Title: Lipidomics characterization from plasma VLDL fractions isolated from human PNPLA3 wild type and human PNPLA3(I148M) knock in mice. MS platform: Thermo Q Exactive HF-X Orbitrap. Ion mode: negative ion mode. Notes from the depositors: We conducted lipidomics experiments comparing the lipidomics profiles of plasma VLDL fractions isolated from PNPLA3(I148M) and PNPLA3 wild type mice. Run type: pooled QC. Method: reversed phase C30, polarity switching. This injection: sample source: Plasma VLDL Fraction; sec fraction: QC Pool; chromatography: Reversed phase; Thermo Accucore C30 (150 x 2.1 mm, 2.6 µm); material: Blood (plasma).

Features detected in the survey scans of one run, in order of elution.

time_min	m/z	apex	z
22.31	407.146	1.4e5	-
22.31	759.799	1.2e5	-
22.33	455.412	3.7e5	-
22.33	272.051	3.7e5	-
22.33	403.093	2.9e5	-
22.33	1070.945	2.7e5	-
22.33	286.027	2.6e5	-
22.33	237.076	2.5e5	-
22.33	246.978	2.3e5	-
22.33	333.938	2.2e5	-
22.33	749.740	2.1e5	-
22.33	346.998	2.1e5	-
22.33	264.935	2.0e5	-
22.33	314.109	2.0e5	-
22.33	809.787	1.9e5	-
22.33	992.004	1.8e5	-
22.33	421.943	1.8e5	-
22.33	492.857	1.8e5	-
22.33	279.010	1.7e5	-
22.33	757.649	1.7e5	-
22.33	344.091	1.6e5	-
22.33	1036.028	1.6e5	-
22.33	400.109	1.6e5	-
22.33	258.121	1.5e5	-
22.33	226.966	1.5e5	-
22.33	357.078	1.5e5	-
22.33	457.167	1.5e5	-
22.33	396.892	1.5e5	-
22.33	582.558	1.4e5	-
22.33	315.104	1.4e5	-
22.33	372.127	1.2e5	-
22.33	511.456	1.1e5	-
22.33	229.181	9.2e4	-
22.34	721.711	3.3e5	1
22.34	355.087	3.1e5	-
22.34	428.102	3.0e5	-
22.34	963.970	2.8e5	1
22.34	374.907	2.7e5	-
22.34	524.514	2.5e5	-
22.34	719.588	2.4e5	-
